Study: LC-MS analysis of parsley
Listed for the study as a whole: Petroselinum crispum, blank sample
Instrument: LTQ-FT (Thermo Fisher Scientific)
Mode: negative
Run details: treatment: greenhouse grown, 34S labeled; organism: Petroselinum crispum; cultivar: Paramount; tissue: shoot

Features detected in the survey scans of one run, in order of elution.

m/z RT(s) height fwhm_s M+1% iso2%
611.1625 2729 2.9e4 12 30 -
1093.3410 2729 2.7e4 22 70 -
1089.3311 2729 2.6e4 10 62 -
693.2778 2729 2.3e4 27 34 -
375.1665 2731 5.7e4 18 19 -
567.1725 2731 5.5e4 14 30 -
269.0459 2731 2.0e4 20 - -
827.3555 2733 6.9e4 14 35 -
549.2196 2733 5.0e4 14 26 -
425.1457 2733 4.1e4 12 18 -
839.2982 2733 2.6e4 16 39 -
1195.3020 2733 1.9e4 10 68 -
851.3000 2733 1.8e4 14 45 -
567.3392 2735 8.0e4 10 22 -
761.2519 2735 7.9e4 16 35 -
515.1777 2735 7.2e4 14 22 -
561.1833 2735 3.5e4 14 - -
997.3207 2735 3.3e4 10 40 14
813.2014 2735 2.8e4 12 - -
549.1835 2735 2.4e4 16 28 -
497.1673 2735 2.4e4 23 - -
768.2082 2735 1.7e4 47 - -
465.2713 2738 9.0e4 12 20 -
761.3244 2738 5.5e4 10 34 -
947.3405 2738 5.3e4 10 48 -
1125.2956 2738 5.0e4 12 64 -
1247.3702 2738 4.6e4 12 60 -
953.4972 2738 4.2e4 10 57 -
521.3340 2738 3.4e4 10 - -
781.2189 2738 3.4e4 10 37 -
857.3096 2738 3.1e4 12 44 -
465.1987 2738 2.9e4 14 - -
599.2564 2738 2.3e4 10 - -
919.3459 2738 2.0e4 18 32 -
480.4514 2738 2.0e4 37 - -
1277.3800 2738 1.8e4 12 - -
345.1560 2740 5.6e4 15 21 -
913.2639 2740 4.8e4 10 43 -
897.4334 2740 4.3e4 10 53 -
849.3416 2740 3.0e4 17 42 -
882.2676 2740 2.9e4 10 40 -
769.3877 2740 2.5e4 21 - -
897.1938 2740 2.4e4 12 37 -
897.3621 2740 2.2e4 10 44 -
847.3257 2740 1.9e4 12 - -
895.3819 2740 1.7e4 14 45 -
877.3719 2742 5.3e4 10 40 -
927.2791 2742 4.7e4 10 44 -
1227.3075 2742 4.5e4 10 66 -
1295.4866 2742 3.7e4 10 65 -
933.4346 2742 3.3e4 10 43 -
1243.3596 2742 2.8e4 17 58 -
877.2994 2742 2.5e4 13 - -
581.5864 2742 2.5e4 10 - -
935.4139 2742 2.2e4 15 45 -
1105.2340 2742 2.2e4 12 60 -
327.1454 2742 2.0e4 12 - -
915.2788 2742 2.0e4 12 - -
573.1837 2742 2.0e4 12 - -
525.1836 2742 1.9e4 10 - -
1275.4243 2743 9.3e4 11 72 31
633.2412 2743 7.3e4 15 28 -
1127.3126 2743 4.8e4 13 53 -
589.2513 2743 3.8e4 13 23 -
659.1842 2743 3.8e4 13 34 -
1333.4662 2743 3.7e4 13 56 -
617.1732 2743 3.4e4 17 - -
862.2063 2743 3.3e4 11 - -
1065.4068 2743 3.0e4 10 43 -
650.0465 2743 2.7e4 21 - -
863.2931 2743 2.4e4 12 57 -
1091.3491 2743 2.2e4 10 - -
937.2847 2743 2.2e4 11 36 -
736.7151 2743 2.0e4 23 - -
985.3223 2743 2.0e4 13 54 -
947.4135 2743 1.9e4 15 66 -
920.2468 2743 1.8e4 13 - -
1223.2989 2745 8.9e4 13 54 26
1045.3430 2745 7.5e4 13 43 -
469.1255 2745 6.7e4 15 - -
1071.2873 2745 5.6e4 15 48 25
613.9105 2745 3.9e4 17 - -
1029.2757 2745 3.3e4 11 - -
1097.3027 2745 3.0e4 15 54 -
690.6497 2745 3.0e4 35 - -
736.6897 2745 2.9e4 23 - -
367.0986 2745 2.7e4 13 - -
827.2631 2745 1.7e4 13 - -
901.2485 2745 1.7e4 11 - -
843.2295 2748 6.2e4 13 47 -
705.1901 2748 5.2e4 17 27 -
581.5998 2748 5.1e4 15 - -
1117.2920 2748 4.9e4 13 53 -
526.2096 2748 4.2e4 49 - -
650.0219 2748 4.0e4 15 - -
650.0118 2748 3.8e4 7 - -
581.5900 2748 3.8e4 9 - -
526.2016 2748 3.2e4 13 - -
1129.3282 2748 3.0e4 13 50 -
613.8997 2748 2.8e4 15 - -
369.1103 2748 2.8e4 19 - -
552.5205 2748 2.8e4 17 - -
736.6782 2748 2.7e4 13 - -
690.6368 2748 2.6e4 17 - -
552.5101 2748 2.3e4 15 - -
1105.0018 2748 2.3e4 13 - -
1087.3187 2748 2.2e4 11 - -
480.4433 2748 2.0e4 19 - -
442.0187 2748 2.0e4 36 - -
356.4673 2748 1.7e4 21 - -
469.1272 2750 9.2e4 15 - -
1235.2995 2750 8.7e4 13 66 24
621.1473 2750 7.2e4 15 33 -
1281.3415 2750 6.7e4 11 70 21
581.6090 2750 6.3e4 26 - -
1103.3846 2750 6.0e4 11 46 -
651.1577 2750 5.9e4 17 38 -
613.9189 2750 5.0e4 24 - -
480.4610 2750 4.6e4 24 - -
824.1739 2750 4.4e4 13 - -
1175.3350 2750 4.1e4 13 73 -
1371.4482 2750 3.8e4 13 84 -
176.2524 2750 2.8e4 13 - -
830.2824 2750 2.7e4 20 - -
442.0246 2750 2.5e4 24 - -
469.1161 2750 2.5e4 18 - -
883.2142 2750 2.4e4 16 - -
409.2827 2750 2.3e4 24 - -
823.2211 2750 2.1e4 15 - -
1004.5738 2750 2.1e4 9 - -
939.3115 2750 2.0e4 13 - -
920.8612 2750 1.9e4 34 - -
334.8708 2750 1.8e4 22 - -
1409.4264 2752 5.4e4 13 71 -
470.1318 2752 5.4e4 15 - -
881.2678 2752 3.7e4 15 - -
480.4546 2752 3.2e4 15 - -
881.1778 2752 3.0e4 18 - -
819.2564 2752 2.4e4 16 - -
1085.3388 2752 2.3e4 15 - -
757.2117 2752 2.2e4 11 - -
502.3026 2752 2.1e4 16 - -
381.0543 2752 2.1e4 24 - -
881.2847 2752 2.1e4 13 - -
356.4715 2752 2.0e4 26 - -
326.0968 2752 1.9e4 11 - -
817.2606 2752 1.9e4 9 - -
334.8674 2752 1.9e4 22 - -
187.8615 2752 1.8e4 9 - -
887.3205 2755 8.3e4 16 51 -
526.2203 2755 6.1e4 26 - -
650.0348 2755 5.9e4 24 - -
581.6183 2755 5.2e4 15 - -
690.6603 2755 4.3e4 15 - -
552.5294 2755 4.2e4 24 - -
875.3200 2755 4.0e4 21 42 -
933.3623 2755 4.0e4 11 54 -
736.7033 2755 3.9e4 24 - -
526.2397 2755 2.8e4 13 - -
815.2540 2755 2.7e4 11 - -
1229.2883 2755 2.5e4 9 - -
581.6336 2755 2.4e4 9 - -
1075.3716 2755 2.4e4 9 72 -
761.2155 2755 2.3e4 13 - -
381.0605 2755 2.2e4 18 - -
409.2774 2755 2.0e4 51 - -
1133.4123 2755 2.0e4 9 - -
1227.8091 2755 1.9e4 19 - -
1259.2998 2755 1.8e4 17 81 -
650.0585 2755 1.7e4 13 - -
829.2791 2757 7.5e4 16 - -
1445.3880 2757 7.4e4 9 77 -
1387.3471 2757 5.1e4 9 64 -
1286.3411 2757 3.7e4 9 - -
915.3524 2757 3.5e4 13 34 -
509.2251 2757 3.3e4 13 - -
442.0309 2757 3.2e4 15 - -
850.0419 2757 3.0e4 9 - -
409.2883 2757 2.9e4 13 - -
789.3269 2757 2.5e4 13 - -
356.4764 2757 2.3e4 26 - -
334.8739 2757 2.2e4 23 - -
769.1916 2759 7.4e4 32 84 -
798.2135 2759 6.2e4 9 64 -
613.9290 2759 4.0e4 15 - -
480.4710 2759 3.6e4 23 - -
1315.8620 2759 3.0e4 6 - -
1258.3228 2759 2.2e4 6 - -
973.3942 2759 2.2e4 11 57 -
381.0657 2759 2.0e4 28 - -
1453.0411 2761 2.8e4 21 63 -
1473.0553 2761 1.9e4 13 - -
503.2504 2761 1.8e4 15 - -
981.3270 2763 5.0e4 43 - -
549.2562 2763 3.9e4 19 30 -
1453.3761 2763 2.6e4 24 31 -
1453.7097 2763 2.1e4 24 - -
845.4405 2763 1.9e4 13 - -
650.0262 2765 3.8e4 20 - -
1315.3408 2765 2.0e4 21 172 -
1175.3010 2768 3.8e4 30 39 -
605.1885 2768 2.6e4 21 - -
1316.3428 2768 2.5e4 23 - -
626.1367 2770 6.5e4 28 26 -
599.1180 2770 4.5e4 34 31 30
1169.3368 2770 3.2e4 21 60 -
931.2531 2770 2.3e4 26 47 -
563.1132 2770 1.6e4 28 - -
863.3201 2772 7.9e4 17 42 -
669.2410 2772 5.8e4 21 38 -
409.2728 2772 1.9e4 12 - -
381.0477 2772 1.8e4 23 - -
1130.2974 2775 8.2e4 30 19 -
1316.0097 2775 4.3e4 21 25 -
1343.3733 2775 3.6e4 15 131 -
480.4429 2775 3.1e4 12 - -
736.6784 2775 2.8e4 12 - -
690.6376 2775 2.7e4 17 - -
1061.2988 2775 2.5e4 21 110 -
1316.6781 2775 2.5e4 23 - -
1163.2663 2775 2.2e4 28 - -
442.0109 2775 2.1e4 10 - -
1105.0000 2775 2.1e4 10 - -
850.0076 2775 2.0e4 10 - -
1127.3348 2775 1.7e4 28 63 -
899.2842 2777 3.7e4 19 49 -
650.0153 2777 3.6e4 17 - -
982.3305 2777 2.4e4 43 - -
841.4089 2777 2.4e4 17 57 -
895.3824 2777 2.2e4 12 - -
356.4603 2777 1.8e4 8 - -
563.1288 2780 7.1e4 30 - -
463.2192 2780 6.3e4 14 23 -
909.2592 2780 2.8e4 14 37 -
897.3631 2780 1.9e4 10 - -
1027.3684 2780 1.7e4 12 72 -
581.6383 2782 4.6e4 17 - -
526.2436 2782 4.0e4 15 - -
613.9473 2782 3.7e4 16 - -
736.7354 2782 2.8e4 11 - -
1073.3751 2782 2.6e4 16 54 -
697.1628 2782 2.1e4 43 37 -
112.6302 2782 1.8e4 30 - -
1217.3581 2782 1.7e4 14 76 -
859.2313 2785 5.4e4 16 40 -
269.0460 2785 4.7e4 37 - -
581.6084 2785 4.1e4 31 - -
709.2735 2785 2.9e4 16 46 -
1381.2756 2785 2.7e4 16 - -
552.5296 2785 2.5e4 16 - -
563.1172 2785 2.3e4 21 - -
581.6225 2785 2.0e4 24 - -
653.2090 2785 1.7e4 14 - -
1051.3323 2787 6.6e4 13 44 -
695.3504 2787 5.0e4 18 32 -
831.2935 2787 4.6e4 13 36 -
526.2199 2787 3.8e4 27 - -
650.0345 2787 3.4e4 20 - -
613.9233 2787 3.1e4 15 - -
679.1523 2787 2.9e4 16 33 -
480.4638 2787 2.7e4 28 - -
690.6615 2787 2.7e4 9 - -
723.1421 2787 2.5e4 13 - -
1171.3510 2787 2.4e4 21 65 -
552.5349 2787 2.1e4 24 - -
526.2361 2787 2.0e4 13 - -
442.0271 2787 1.8e4 29 - -
1173.3674 2789 4.5e4 13 54 34
1037.3524 2789 4.3e4 18 41 -
1059.2822 2789 3.8e4 11 94 -
609.2194 2789 3.8e4 15 31 -
1341.3570 2789 3.4e4 13 119 -
341.1247 2789 2.8e4 15 - -
827.2047 2789 2.5e4 13 41 -
893.3309 2789 1.9e4 13 - -
781.1839 2791 8.6e4 19 38 8
487.1827 2791 8.4e4 15 20 -
871.1946 2791 5.2e4 15 44 10
565.2296 2791 4.6e4 15 28 -
991.2352 2791 3.9e4 15 51 15
611.1989 2791 3.7e4 15 39 -
677.3427 2791 2.6e4 13 34 -
801.2835 2791 2.5e4 13 - -
979.3111 2791 2.3e4 25 - -
607.2039 2791 2.2e4 18 27 40
851.2268 2791 2.0e4 11 - -
597.1834 2791 1.7e4 15 - -
801.2258 2793 4.1e4 15 38 -
769.3868 2793 3.7e4 34 44 -
859.2892 2793 3.2e4 17 42 -
179.0711 2793 3.0e4 18 - -
769.2564 2793 3.0e4 11 37 -
839.2267 2793 2.9e4 19 39 -
915.3160 2793 2.8e4 13 71 -
841.2058 2793 2.7e4 13 46 -
615.1935 2793 2.7e4 24 31 -
1229.3598 2793 1.9e4 11 59 -
983.3445 2793 1.7e4 11 58 -
427.1252 2796 6.6e4 18 - -
465.2712 2796 6.6e4 15 23 -
489.1984 2796 6.5e4 34 24 -
871.3248 2796 5.5e4 11 47 -
429.1407 2796 4.2e4 18 20 -
845.3102 2796 2.7e4 13 56 -
767.2258 2796 2.7e4 15 38 -
1142.2952 2796 2.6e4 9 124 -
893.4034 2796 2.1e4 15 51 -
1029.4204 2796 2.1e4 15 61 -
593.2818 2796 2.0e4 43 - -
565.1932 2796 1.7e4 15 - -
843.2944 2796 1.7e4 15 54 -
847.3267 2796 1.7e4 11 - -
860.2210 2798 4.7e4 11 77 -
443.1929 2798 4.4e4 15 24 -
881.2366 2798 3.4e4 30 41 -
179.0718 2798 3.0e4 18 - -
1081.3428 2798 1.7e4 11 42 -
693.2780 2800 3.8e4 22 38 -
1157.8036 2800 3.1e4 17 38 -
1011.3365 2802 3.7e4 17 57 -
875.2258 2802 3.6e4 13 56 -
767.3712 2802 3.1e4 24 35 -
971.3056 2802 2.3e4 15 40 -
1454.8816 2802 2.2e4 13 71 -
691.2622 2802 2.2e4 16 37 -
1025.3154 2802 2.1e4 15 53 -
1455.3819 2802 1.8e4 13 89 -
1021.2466 2802 1.7e4 13 - -
1059.4307 2802 1.7e4 13 51 -
1203.3053 2804 7.7e4 20 52 23
1011.2425 2804 4.4e4 17 57 19
650.0262 2804 3.1e4 18 - -
656.1471 2804 2.8e4 17 33 -
613.9133 2804 2.5e4 11 - -
690.6514 2804 2.1e4 18 - -
1469.3851 2804 2.1e4 11 140 -
1381.2427 2804 1.9e4 13 - -
736.6856 2804 1.9e4 20 - -
639.1415 2804 1.8e4 15 - -
727.1730 2804 1.8e4 17 36 -
1484.8907 2804 1.7e4 9 - -
591.2663 2806 6.1e4 19 25 -
1172.3066 2806 2.4e4 15 129 -
1137.3331 2809 7.4e4 13 48 20
703.2819 2809 3.1e4 13 33 -
1107.3214 2809 2.8e4 15 62 -
650.0488 2809 2.1e4 6 - -
480.4753 2809 1.8e4 15 - -
697.3652 2811 7.3e4 21 28 -
1005.2533 2811 5.5e4 27 - -
549.2197 2811 2.9e4 15 - -
581.6248 2811 2.5e4 10 - -
651.2675 2811 2.1e4 40 40 -
1199.3475 2811 1.7e4 17 60 -
593.2091 2813 7.7e4 15 31 5
931.2159 2813 2.1e4 14 54 -
1033.2840 2815 7.0e4 14 52 13
325.0933 2815 5.5e4 16 17 13
605.1882 2815 5.0e4 17 37 -
901.2056 2815 3.3e4 17 47 -
897.2680 2815 2.9e4 21 40 -
939.2786 2815 2.9e4 12 48 -
367.1039 2817 8.3e4 16 - -
1229.2854 2817 6.6e4 10 71 25
1135.2814 2817 2.9e4 8 57 -
931.4412 2817 2.1e4 19 54 -
581.5781 2817 1.9e4 10 - -
709.2731 2817 1.7e4 16 35 -
650.0092 2819 2.4e4 25 - -
767.2044 2819 2.2e4 12 41 -
487.1827 2819 2.2e4 16 38 -
1331.2800 2819 2.1e4 8 - -
552.5103 2819 1.8e4 34 - -
911.2189 2819 1.8e4 12 93 -
736.6726 2819 1.8e4 17 - -
651.1572 2821 5.5e4 12 29 -
1006.2563 2821 2.8e4 27 - -
581.5971 2821 1.9e4 21 - -
1289.3057 2823 7.7e4 13 66 27
721.3687 2823 2.2e4 11 - -
633.2571 2823 1.9e4 39 55 -
1013.3159 2823 1.8e4 32 - -
480.4482 2823 1.8e4 19 - -
929.2940 2823 1.7e4 13 42 -
963.2786 2825 7.6e4 15 47 15
1083.3579 2825 6.1e4 13 47 20
1223.8044 2825 4.1e4 11 84 -
465.2711 2825 2.7e4 15 - -
1059.4310 2825 2.5e4 11 - -
1172.8083 2825 2.0e4 20 - -
581.6041 2827 3.4e4 13 - -
596.1594 2827 3.2e4 23 - -
526.2147 2827 3.1e4 13 - -
650.0271 2827 3.0e4 13 - -
613.9143 2827 2.6e4 11 - -
593.1375 2829 4.2e4 19 - -
629.1281 2829 3.1e4 25 - -
593.1666 2829 2.3e4 22 - -
1187.8157 2829 2.1e4 11 43 -
593.1327 2829 2.1e4 22 - -
